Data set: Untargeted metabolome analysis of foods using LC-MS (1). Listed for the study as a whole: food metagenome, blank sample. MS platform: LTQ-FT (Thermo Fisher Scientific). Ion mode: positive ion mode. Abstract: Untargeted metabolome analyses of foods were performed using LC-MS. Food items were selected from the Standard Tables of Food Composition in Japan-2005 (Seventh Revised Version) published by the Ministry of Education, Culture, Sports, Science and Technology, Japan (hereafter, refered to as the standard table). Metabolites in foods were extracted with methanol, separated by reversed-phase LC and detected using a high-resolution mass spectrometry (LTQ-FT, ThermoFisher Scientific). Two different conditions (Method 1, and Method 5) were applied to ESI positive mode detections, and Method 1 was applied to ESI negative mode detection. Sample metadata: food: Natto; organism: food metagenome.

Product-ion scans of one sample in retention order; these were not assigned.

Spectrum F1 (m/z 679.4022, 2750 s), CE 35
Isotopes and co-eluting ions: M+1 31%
235.1162 3
314.1618 6
366.1976 13
435.3340 3
449.3430 6
459.2338 8
477.2305 24
479.2318 9
520.3206 10
530.2372 51
548.2415 100
604.1938 4
633.2835 2
643.3370 15
660.8569 4
661.5145 19

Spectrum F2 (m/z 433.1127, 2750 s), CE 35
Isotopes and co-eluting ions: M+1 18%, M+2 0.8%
271.0664 100
272.1615 20

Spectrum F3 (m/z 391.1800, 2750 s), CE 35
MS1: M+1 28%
245.0839 30
374.1579 100

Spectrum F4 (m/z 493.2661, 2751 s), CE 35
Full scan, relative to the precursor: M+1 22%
201.1433 3
215.0720 3
229.0952 8
231.0916 2
233.2200 7
265.1739 97
279.1411 7
288.9916 2
310.1714 3
328.2468 3
331.2054 54
348.2619 4
358.0992 6
362.2735 13
376.1535 100
423.4766 3
447.0991 4
457.1399 4
475.1474 60
484.0039 3

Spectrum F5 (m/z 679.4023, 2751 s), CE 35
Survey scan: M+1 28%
235.0755 3
314.1191 3
348.2249 2
366.2022 12
417.2639 2
432.1906 3
435.2205 2
449.3395 4
459.2549 8
477.1982 24
479.2783 9
502.3835 2
520.3057 13
530.2177 49
548.2933 100
604.2050 4
633.3246 2
643.2479 15
661.3663 22

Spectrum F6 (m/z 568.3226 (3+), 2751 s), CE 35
486.9102 5
487.5235 3
524.7473 86
680.3858 13
681.0601 4
730.0931 90
786.6662 100

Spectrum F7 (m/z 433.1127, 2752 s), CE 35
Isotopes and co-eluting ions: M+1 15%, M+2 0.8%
271.0801 100
272.2163 22

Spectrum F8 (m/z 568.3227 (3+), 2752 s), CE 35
486.9117 6
524.5810 92
525.4261 5
549.3481 2
550.3547 4
624.0010 3
680.4203 15
729.9210 98
786.4647 100

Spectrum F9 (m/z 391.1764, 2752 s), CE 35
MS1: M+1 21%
159.0661 2
205.0569 2
223.0941 3
245.1945 34
287.2525 2
374.1702 100

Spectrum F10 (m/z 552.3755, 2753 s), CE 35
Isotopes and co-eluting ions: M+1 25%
183.0877 4
211.0059 28
324.2491 3
326.1556 100
409.2572 8
437.2118 79
534.2595 4

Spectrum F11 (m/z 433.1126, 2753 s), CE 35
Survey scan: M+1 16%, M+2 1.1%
271.1220 100
272.1725 19

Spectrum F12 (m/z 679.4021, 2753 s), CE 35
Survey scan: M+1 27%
235.1134 3
314.1693 4
366.1647 12
367.2268 2
392.3296 3
449.2074 4
459.2065 5
477.1990 22
478.1909 4
479.2625 8
480.2891 2
520.3203 9
521.3888 2
530.2337 44
531.2301 9
548.2579 100
549.3503 21
643.2631 14
644.2946 3
661.3229 20
662.2675 7

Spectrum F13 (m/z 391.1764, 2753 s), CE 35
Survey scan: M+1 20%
245.1159 33
287.2578 2
374.1640 100

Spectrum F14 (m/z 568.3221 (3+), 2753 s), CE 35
245.2294 2
486.9538 8
524.5760 74
525.1766 7
550.0501 5
680.4934 10
729.8563 84
730.6512 3
786.4578 100

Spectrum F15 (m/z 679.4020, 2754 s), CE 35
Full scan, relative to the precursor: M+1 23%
235.0733 3
314.1661 4
366.1874 12
392.3032 3
435.2160 3
449.3630 5
459.2137 5
477.2064 22
478.1894 5
479.2669 8
480.3465 2
520.3027 9
521.4037 2
530.2436 45
531.2299 12
548.2609 100
549.2578 27
643.2878 14
644.3106 5
661.3452 20
662.3323 7

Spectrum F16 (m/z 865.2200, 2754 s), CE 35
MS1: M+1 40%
500.3223 22
508.3907 19
509.3127 22
510.3409 15
618.2509 14
623.3177 18
645.3542 33
663.4445 17
684.2814 14
698.6452 23
699.6105 26
715.6341 21
716.3878 25
719.5246 18
732.7828 20
733.5051 22
734.4305 53
749.5488 16
751.6125 14
759.2374 14
799.1640 18
800.4113 14
814.9998 13
819.3702 16
829.4188 19
837.8077 13
846.3755 58
847.4641 100

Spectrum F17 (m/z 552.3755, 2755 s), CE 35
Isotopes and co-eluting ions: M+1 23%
183.1350 5
210.9601 30
324.1246 5
326.1576 100
409.3456 8
421.3812 2
437.2388 82
439.4172 4
534.3102 9

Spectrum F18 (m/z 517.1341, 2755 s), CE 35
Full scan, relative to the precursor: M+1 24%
255.0866 100
256.0738 43
402.2042 2

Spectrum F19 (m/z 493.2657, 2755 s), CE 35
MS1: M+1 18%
215.1874 4
229.0188 9
233.2210 7
263.1072 7
265.1788 91
279.2512 8
283.1697 3
310.1040 8
317.1559 2
328.1537 9
331.0784 46
358.1089 12
362.0954 26
376.2295 100
380.2508 3
447.2006 4
449.0738 3
457.0553 5
474.7515 4
475.3618 81

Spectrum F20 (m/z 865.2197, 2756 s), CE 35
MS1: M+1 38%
500.4706 27
506.3252 25
509.2698 30
510.3361 26
592.5633 24
623.3583 26
629.2661 33
645.4938 35
663.3934 50
682.4342 24
692.9067 30
698.3311 40
699.3002 45
700.3005 28
715.3989 34
716.4258 75
719.3254 41
732.3525 26
733.3530 48
734.3388 100
745.3116 26
749.6017 23
750.6474 36
799.2971 31
829.5375 66
845.9606 41
846.7543 83
847.4493 99

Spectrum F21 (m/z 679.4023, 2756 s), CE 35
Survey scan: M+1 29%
235.0360 4
314.1187 4
366.1965 10
392.3401 4
435.1412 3
449.1840 5
459.1197 5
477.1984 21
478.2156 3
479.2734 9
520.3195 10
530.2155 41
531.2902 8
548.2405 100
549.2985 14
643.2916 14
644.3914 3
661.3446 21
662.3693 4

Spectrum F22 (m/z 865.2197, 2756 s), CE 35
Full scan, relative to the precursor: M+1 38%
437.1309 19
440.1307 17
500.2942 40
502.3105 31
545.4753 22
635.4136 28
643.4771 50
645.3860 34
663.1901 46
664.0585 16
671.6054 17
682.3799 20
685.9531 18
689.7065 19
693.3843 28
699.5209 32
716.4199 83
719.6434 28
734.2665 100
735.0661 39
775.4338 34
798.9070 30
802.7018 29
810.0166 18
829.5836 19
833.4474 26
847.6225 84
848.5905 37

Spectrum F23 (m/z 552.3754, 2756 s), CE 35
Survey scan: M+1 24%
183.1058 6
211.0529 30
324.2725 5
326.2510 100
409.3226 8
421.2842 4
437.1873 79
439.4731 9
516.2477 3
534.3423 12

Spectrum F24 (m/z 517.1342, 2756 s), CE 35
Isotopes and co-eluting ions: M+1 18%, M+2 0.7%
255.0902 100
256.0580 19

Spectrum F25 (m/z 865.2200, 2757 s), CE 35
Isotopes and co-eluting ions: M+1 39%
482.2562 23
500.1292 22
508.3499 22
526.4171 20
603.1723 21
618.2800 18
623.3870 21
627.2498 22
629.2120 30
645.3483 42
663.3246 50
693.1773 23
698.3299 26
699.3223 43
700.4985 27
715.5456 23
716.4345 55
718.5472 33
719.4053 22
732.2073 25
733.3344 54
734.3102 94
807.8981 31
828.1944 20
829.4284 28
830.8950 23
846.4334 90
847.3979 100

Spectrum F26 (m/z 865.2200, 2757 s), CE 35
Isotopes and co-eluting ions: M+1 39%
322.3308 14
401.3892 19
459.0635 21
468.5288 16
504.5744 14
580.6783 16
622.4452 14
635.6743 14
645.2820 36
652.3994 19
663.2945 45
697.8759 38
700.2954 26
716.7043 21
717.5393 21
718.5418 22
734.4016 100
748.2154 21
749.4943 15
772.9236 18
777.5452 29
779.1949 14
780.2596 18
798.3425 16
820.5128 37
840.3330 69
847.5791 35
848.3858 72

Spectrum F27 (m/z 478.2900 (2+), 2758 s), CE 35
156.1277 11
213.0831 2
265.2206 6
279.1791 6
295.2038 3
301.1113 4
319.1738 59
326.1490 4
329.1708 47
347.1044 100
360.1326 3
361.1371 2
459.3014 2
460.2840 13
629.3851 12
676.4758 12
677.4617 3

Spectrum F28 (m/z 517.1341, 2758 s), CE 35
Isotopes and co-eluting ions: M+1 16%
255.0790 100
256.1592 27
402.2347 2

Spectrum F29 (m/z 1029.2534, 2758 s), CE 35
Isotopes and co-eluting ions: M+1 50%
487.2717 28
632.2249 100
656.5381 23
683.6484 41
712.6090 43
755.9103 24
783.3668 26
800.0265 30
843.9725 31
879.7058 32
882.5867 31
889.2224 24
893.5458 24
897.2606 48
906.4095 26
909.5667 24
911.3535 22
945.2223 23
963.2407 27
989.5398 25
993.1838 37
994.4972 27
1000.5764 50
1009.8657 35
1010.5728 44
1011.4119 54
1012.1198 23
1014.6975 26

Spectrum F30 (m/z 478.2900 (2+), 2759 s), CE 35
156.1000 12
212.9950 3
265.2428 5
279.1266 7
295.0538 3
301.2383 4
312.1504 3
319.1317 54
326.0862 5
329.1405 43
347.0769 100
460.3527 10
629.3774 18
630.4496 3
676.4846 21
677.5222 4

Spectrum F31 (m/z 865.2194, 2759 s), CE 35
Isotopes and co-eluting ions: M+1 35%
459.2123 23
472.2861 24
479.3469 32
500.2947 37
506.3932 86
511.4697 25
514.1401 27
533.5264 39
603.1059 48
606.3623 28
617.4084 31
627.2528 40
636.4851 53
645.4584 44
663.3293 59
689.1436 38
698.2487 27
700.6270 46
716.3627 75
719.2938 45
733.2849 70
734.3065 94
735.3303 47
759.7377 44
778.2506 51
838.7265 26
847.5135 65
848.4252 100

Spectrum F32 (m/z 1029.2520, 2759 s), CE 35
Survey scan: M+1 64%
564.5157 26
632.4313 100
680.0791 54
712.5441 49
721.2816 22
726.3700 47
741.8530 37
745.4623 61
769.3143 39
783.6190 24
815.4648 26
816.6693 65
860.1730 35
863.6658 29
864.4954 37
867.2710 34
883.5654 39
897.5695 24
898.9664 30
965.8867 41
975.5813 35
979.0985 41
990.7521 51
1003.1564 71
1005.6360 35
1010.6024 76
1011.4370 86
1012.6299 44

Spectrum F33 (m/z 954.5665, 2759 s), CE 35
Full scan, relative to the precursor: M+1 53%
351.2859 6
464.3060 6
563.4434 7
629.4289 90
648.5451 4
676.4539 100
742.4730 13

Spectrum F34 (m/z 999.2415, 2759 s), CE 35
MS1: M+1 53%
514.3816 20
515.4767 20
523.9825 20
625.4177 26
643.4387 29
706.3889 22
707.1129 28
720.2608 39
739.0557 23
752.4828 21
768.6967 23
782.5558 24
817.8190 20
849.4028 29
850.3485 30
866.3956 23
867.4998 100
868.2825 23
877.6431 29
892.0229 27
909.0453 23
954.6184 25
962.4028 24
969.9612 20
971.2819 26
980.4462 100
981.4329 96
982.4783 37

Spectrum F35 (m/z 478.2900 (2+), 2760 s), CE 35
156.0797 12
213.0567 4
265.2515 5
266.1811 3
279.1490 8
295.2184 3
301.1758 4
312.1911 3
319.1399 54
326.1134 5
329.1408 43
347.0887 100
360.1119 2
460.2340 15
629.4258 22
630.4111 4
676.4946 24
677.5118 6

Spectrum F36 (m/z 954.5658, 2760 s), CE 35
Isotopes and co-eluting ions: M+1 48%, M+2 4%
351.3172 4
464.4200 3
563.4822 4
629.3985 90
648.4742 4
676.4740 100
742.4787 11
936.5961 3

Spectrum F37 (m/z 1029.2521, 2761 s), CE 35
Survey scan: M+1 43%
533.2299 21
566.2073 13
631.8079 28
632.4581 48
656.4218 15
712.4752 32
716.3102 19
734.4609 16
745.2807 31
784.2865 13
859.4995 13
863.4357 18
871.0231 16
874.3594 19
879.3749 25
896.6705 25
897.6403 13
909.6625 16
913.3948 44
963.5966 16
966.2555 23
975.4634 28
984.1289 16
985.6896 16
991.9216 14
1010.4775 64
1011.4309 100
1012.5911 24

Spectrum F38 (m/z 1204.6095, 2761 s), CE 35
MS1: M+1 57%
528.2703 3
572.3435 7
641.4250 4
657.1863 6
659.3846 4
671.3885 3
675.2440 8
689.3518 10
756.2448 6
770.3655 5
774.1565 12
784.4117 4
788.3478 6
802.4142 14
806.4409 3
859.2064 4
869.6119 6
871.4766 4
887.3514 45
901.3022 3
905.3634 13
972.2908 4
973.3826 5
982.4855 5
990.4156 5
1000.3552 99
1018.4275 100
1186.3469 8

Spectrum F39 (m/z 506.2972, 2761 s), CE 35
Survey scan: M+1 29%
211.1588 3
228.0389 25
279.1996 49
330.2560 4
341.0760 4
347.1343 3
357.2097 2
357.9531 3
375.1739 89
393.2568 4
443.3102 8
460.4016 7
471.1813 23
488.2682 100
489.2342 51

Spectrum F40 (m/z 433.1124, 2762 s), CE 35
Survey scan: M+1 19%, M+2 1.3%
271.0873 100

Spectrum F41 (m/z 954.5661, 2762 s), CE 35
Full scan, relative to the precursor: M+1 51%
351.3141 6
464.3080 3
563.4451 7
629.3967 92
648.5014 5
676.4627 100
742.5302 11

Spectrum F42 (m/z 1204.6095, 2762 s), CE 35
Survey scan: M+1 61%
528.3063 4
560.2630 2
572.2930 4
657.1443 3
659.3869 4
675.3302 4
689.3701 7
754.2290 2
756.2642 5
770.3865 4
774.1821 12
788.4966 9
802.4879 16
859.5110 3
869.3982 5
870.5273 3
871.4380 3
887.4194 50
901.3752 6
905.5077 12
919.4922 3
972.3524 4
982.4606 8
990.5352 3
1000.4814 90
1018.4972 100
1186.5769 5

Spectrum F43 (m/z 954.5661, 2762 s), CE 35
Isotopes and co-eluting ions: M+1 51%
351.1765 7
464.3267 5
563.4362 6
564.5317 4
577.4138 3
629.3834 91
630.4033 59
648.5193 4
676.4544 100
677.4731 74
742.3458 12
743.4232 9
937.6558 4

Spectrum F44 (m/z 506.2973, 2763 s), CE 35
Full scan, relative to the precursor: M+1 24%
211.1763 2
228.0852 20
279.2202 46
330.2142 5
341.1365 3
357.2420 2
358.1785 4
375.1109 100
376.0710 3
393.3159 5
403.2627 2
443.2893 9
460.2380 6
471.2801 17
488.2457 81
489.2363 40
496.5331 2

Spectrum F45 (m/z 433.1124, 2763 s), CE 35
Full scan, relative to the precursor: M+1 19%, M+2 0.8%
271.0733 100

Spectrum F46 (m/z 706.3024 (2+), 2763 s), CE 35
540.9538 4
574.6304 5
575.6868 8
583.4362 17
604.5907 4
618.2925 5
623.2552 4
632.2465 33
633.0596 13
641.0387 100
642.2123 9
649.9992 12
651.1692 7
660.2773 11
668.5462 4
674.8019 8
683.7603 40
684.5897 8
688.5673 10
689.4979 4
692.6168 19
697.5884 73
1149.5159 4
1165.5168 4
1170.4886 5
1263.6809 5
1280.6412 7
1281.6146 6

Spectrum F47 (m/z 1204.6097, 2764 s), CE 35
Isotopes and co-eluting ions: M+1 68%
572.3093 8
576.3187 3
641.2853 3
657.2983 4
659.4774 3
673.0977 3
675.1204 7
689.2950 11
756.2095 6
770.2993 5
774.3395 15
784.4183 3
788.3915 8
800.2332 3
802.3088 18
806.3486 3
869.3219 6
871.3997 5
887.3865 44
889.3878 3
901.3546 5
905.3514 20
972.3363 5
973.4724 4
982.4425 10
1000.3993 98
1018.4639 100
1186.6229 6

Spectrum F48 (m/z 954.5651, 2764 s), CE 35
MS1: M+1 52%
351.3105 6
464.3026 6
563.3368 5
564.4766 3
629.4235 95
630.4891 52
648.4952 5
649.5046 3
676.4569 100
677.4620 64
742.4281 13
743.4553 8
937.5427 2

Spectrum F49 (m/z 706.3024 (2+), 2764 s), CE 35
545.4914 4
575.5359 7
583.5433 9
604.4166 7
623.7841 4
632.4515 31
633.4497 5
641.0878 100
641.9776 21
649.8041 9
650.5470 7
655.1486 4
660.0164 6
668.4379 5
674.4725 4
683.7707 29
684.6849 16
688.3681 5
689.1542 8
692.5163 15
693.3248 8
697.6563 76
698.4930 17
1148.5596 4
1165.5367 6
1263.8406 4
1264.7140 4
1280.4659 4

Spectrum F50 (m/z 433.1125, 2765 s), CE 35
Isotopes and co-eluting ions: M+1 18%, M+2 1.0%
271.0706 100

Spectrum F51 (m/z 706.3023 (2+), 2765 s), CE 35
574.5444 4
575.5650 9
583.3979 8
595.8555 4
603.2081 4
604.2363 4
623.3526 4
632.2091 31
633.1505 7
641.0231 100
642.2708 5
649.8904 16
650.7171 6
659.8408 4
668.3563 3
674.3400 6
683.7786 34
684.4887 7
688.7211 17
689.4277 6
692.5251 26
697.6005 86
1055.6919 4
1165.5480 5
1170.5874 3
1263.5607 9
1264.5144 4
1280.5961 4
